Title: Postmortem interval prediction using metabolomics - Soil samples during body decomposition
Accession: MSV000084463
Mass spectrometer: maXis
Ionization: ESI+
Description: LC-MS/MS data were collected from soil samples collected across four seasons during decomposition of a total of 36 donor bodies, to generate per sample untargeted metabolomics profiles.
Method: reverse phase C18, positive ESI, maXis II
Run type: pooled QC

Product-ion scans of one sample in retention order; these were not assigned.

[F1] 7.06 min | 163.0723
strong (>30%): 106.0368 105.0371

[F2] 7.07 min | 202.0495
strong (>30%): 202.0504
medium (5-30%): 116.0338
weak (<5%): 176.3678

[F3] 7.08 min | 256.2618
strong (>30%): 256.2655
medium (5-30%): 219.1900 186.0343
weak (<5%): 117.0777

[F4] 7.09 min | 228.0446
strong (>30%): 228.0455
medium (5-30%): 211.0991 208.0341

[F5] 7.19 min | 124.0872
strong (>30%): 124.0879
medium (5-30%): 107.0554

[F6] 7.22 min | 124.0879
strong (>30%): 124.0881
weak (<5%): 99.8503

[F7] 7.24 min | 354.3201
strong (>30%): 331.3123 331.2744 230.1345 118.0723
medium (5-30%): 349.3071 338.2570 333.2973 332.3938 332.3323 331.7188 314.2988 313.2875 286.2469 233.0740 219.0914 177.0845 156.9530 131.0905 131.0665
weak (<5%): 327.0195

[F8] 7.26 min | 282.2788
strong (>30%): 265.2570 247.2435 185.1487 181.1559 167.1393 137.0969 114.0648 111.0780 99.1191
medium (5-30%): 266.2285 243.1886 243.1492 226.2244 213.1679 189.1695 185.1133 177.1562 149.1375 139.1101 123.1204 123.0945 97.0862

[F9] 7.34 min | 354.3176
strong (>30%): 354.3147 331.3021
medium (5-30%): 352.2449 349.3283 349.2911 332.3178 313.3004 312.0662 285.0586 276.2248 225.1397 223.0536 216.8755 163.0745 121.0619 117.1408 113.0319 87.0274
weak (<5%): 131.0920

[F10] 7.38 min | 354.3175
strong (>30%): 331.3022
medium (5-30%): 352.1310 350.3222 342.8686 338.3145 338.2693 333.2816 332.3147 332.2890 315.2889 314.2365 313.2689 286.9167 263.9095 222.0523

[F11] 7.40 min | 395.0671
strong (>30%): 337.1085 337.0769
medium (5-30%): 378.1339 354.2825 353.2475 338.1041 217.0752

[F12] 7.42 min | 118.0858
strong (>30%): 118.0838 118.0606 117.9376
medium (5-30%): 118.1110

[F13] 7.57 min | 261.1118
strong (>30%): 261.1118
medium (5-30%): 203.0703

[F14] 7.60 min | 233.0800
strong (>30%): 191.1466 162.0809

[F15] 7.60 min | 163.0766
strong (>30%): 145.0582 105.0309

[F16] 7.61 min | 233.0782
strong (>30%): 233.0774
medium (5-30%): 218.1056 179.1091 171.1337

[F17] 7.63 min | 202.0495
strong (>30%): 202.0489
medium (5-30%): 162.0918 144.2323
weak (<5%): 138.1916

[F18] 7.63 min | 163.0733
strong (>30%): 128.5268 105.0367

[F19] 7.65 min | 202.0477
strong (>30%): 202.0500
medium (5-30%): 131.0767

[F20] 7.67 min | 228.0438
strong (>30%): 228.0442
medium (5-30%): 149.0539 105.0357 105.0258 103.0754

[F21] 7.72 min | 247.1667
strong (>30%): 206.1326 124.0903 124.0692
medium (5-30%): 222.8626 214.2084 189.1152 165.1215 123.9841 110.0156

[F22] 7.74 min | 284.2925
strong (>30%): 248.2497 247.2534 196.1192 195.1667 163.1452 153.1051 95.0777

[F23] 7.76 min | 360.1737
strong (>30%): 163.0775 163.0483
medium (5-30%): 360.1714 358.2733 267.2526 205.0805 149.0669
weak (<5%): 344.1863 293.1805 227.0118

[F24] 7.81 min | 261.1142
strong (>30%): 243.2272 220.1759 159.0326 141.1653 118.9726

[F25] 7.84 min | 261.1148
strong (>30%): 261.1136
medium (5-30%): 217.1208 203.0578

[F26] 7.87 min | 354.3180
strong (>30%): 354.3179 331.3023 223.0484
medium (5-30%): 349.2227 338.3533 332.3217 332.2932 331.2761 313.2936 312.2458 303.2365 268.7580 233.0904 215.1856 163.1180 135.0885 134.0194 131.0931 117.0759 113.0708 107.0502 99.0637

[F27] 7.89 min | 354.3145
strong (>30%): 331.3045 313.2997
medium (5-30%): 352.1151 351.3050 349.3348 349.3055 332.3125 315.2748 314.2634 313.2646 313.2387 313.0553 304.2421 287.9691 275.2077 237.0747 235.2036 226.9409 197.1729 135.1189 113.0118 99.0691

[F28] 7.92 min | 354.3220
strong (>30%): 354.3188 331.3006
medium (5-30%): 349.3202 332.3038 331.3701 331.2431 330.1270 314.2956 313.2927 295.2752 295.0627 253.3061 233.0910 209.0841 171.1036 167.0984 147.0812 131.0896 117.0742 115.0614 99.0442 95.0104

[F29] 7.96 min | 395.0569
strong (>30%): 338.1137 337.1087 337.0675
medium (5-30%): 393.3204 393.2878 377.3254 369.1870 328.2279 327.0320 301.2819 281.1380 256.2045 253.0754 205.0660
weak (<5%): 393.3512 82.8917

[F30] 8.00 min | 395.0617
strong (>30%): 337.1051 337.0826
medium (5-30%): 393.2289 378.2769 354.2731 353.2815 347.1006 338.0828 338.0362 195.1303 192.8893
weak (<5%): 236.2817

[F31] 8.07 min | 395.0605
strong (>30%): 337.1044
medium (5-30%): 393.2836 393.2288 393.1644 377.3493 338.1135 336.9185 329.0967 260.0897 195.1223
weak (<5%): 341.8963 338.0729 278.3164

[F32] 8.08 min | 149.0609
strong (>30%): 149.0608
medium (5-30%): 105.0318

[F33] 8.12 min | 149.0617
strong (>30%): 149.0578
medium (5-30%): 105.0313

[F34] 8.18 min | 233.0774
strong (>30%): 233.0788
medium (5-30%): 233.0288

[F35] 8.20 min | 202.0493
strong (>30%): 183.1415 177.9462 153.9551

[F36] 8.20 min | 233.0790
strong (>30%): 216.1235

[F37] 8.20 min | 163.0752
strong (>30%): 121.1088 105.0377
medium (5-30%): 105.0108 80.9448

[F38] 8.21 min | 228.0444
strong (>30%): 228.0484
medium (5-30%): 114.0350
weak (<5%): 98.9151

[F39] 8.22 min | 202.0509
strong (>30%): 202.0502
medium (5-30%): 182.0354 82.8914

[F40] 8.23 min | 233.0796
strong (>30%): 233.0770
weak (<5%): 188.1500

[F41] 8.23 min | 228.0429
strong (>30%): 200.4722

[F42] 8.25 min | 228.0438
strong (>30%): 228.0456
medium (5-30%): 209.1353 137.1007
weak (<5%): 165.1254

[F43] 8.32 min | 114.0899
strong (>30%): 114.0908
medium (5-30%): 102.9561

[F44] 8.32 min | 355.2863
strong (>30%): 353.2740 331.3887 331.3078 331.2775 331.2354 317.1794 315.1646 315.0844 273.1525 246.0782 214.9888 214.0428

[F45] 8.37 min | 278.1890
strong (>30%): 234.1300 233.1445 220.0724 210.9233 193.0901

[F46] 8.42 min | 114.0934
strong (>30%): 114.0916
medium (5-30%): 114.0336

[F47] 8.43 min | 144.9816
strong (>30%): 144.9853 121.9666 121.9477
medium (5-30%): 126.0736 122.9545

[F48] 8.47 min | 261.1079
strong (>30%): 119.0267

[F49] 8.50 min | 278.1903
strong (>30%): 278.1895
medium (5-30%): 261.1280 258.9042 218.1114 184.8823

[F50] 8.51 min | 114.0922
strong (>30%): 114.0934
medium (5-30%): 96.0472

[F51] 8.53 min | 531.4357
strong (>30%): 333.2315 331.2273 183.2112 183.1687 149.0195 99.1232
medium (5-30%): 529.4445 365.1406 350.2451 349.2623 349.1637 345.2445 333.1664 332.2393 284.8101 234.0802 222.1211 217.0826 128.1562 127.1518 113.1313 85.0924

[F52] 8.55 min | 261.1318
strong (>30%): 243.1273 219.1103 219.0483 90.9800

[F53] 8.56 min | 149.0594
strong (>30%): 149.0613
medium (5-30%): 124.9717 80.9487

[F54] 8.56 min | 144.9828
strong (>30%): 123.9442 121.9675
medium (5-30%): 131.9514

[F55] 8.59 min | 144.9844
strong (>30%): 144.9843 121.9691

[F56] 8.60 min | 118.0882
strong (>30%): 118.0860 117.0689

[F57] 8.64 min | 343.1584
strong (>30%): 163.0765
medium (5-30%): 341.2383 256.1163 175.0296 164.0730 164.0503 105.0402
weak (<5%): 183.8757 172.1622

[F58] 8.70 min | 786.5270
strong (>30%): 663.4482 124.0876
medium (5-30%): 786.5361 664.4615 663.3850 608.3810 607.3967 552.3351 551.3275 496.2689 495.2629 439.2048 383.1504 124.0430
weak (<5%): 664.4047 663.2576 440.1588 251.0422 127.0835 125.0881 125.0534 123.0863

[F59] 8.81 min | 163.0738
strong (>30%): 163.1099 163.0706
medium (5-30%): 163.0431 162.9107

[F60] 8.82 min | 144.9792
strong (>30%): 144.9814 121.9665
medium (5-30%): 131.9344 122.9575 103.9619 99.0622
weak (<5%): 123.0837

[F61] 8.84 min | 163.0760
strong (>30%): 163.0776
medium (5-30%): 105.0339

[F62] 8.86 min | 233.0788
strong (>30%): 233.0776
medium (5-30%): 191.9018

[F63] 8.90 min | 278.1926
strong (>30%): 278.1901
medium (5-30%): 249.8199 118.0972
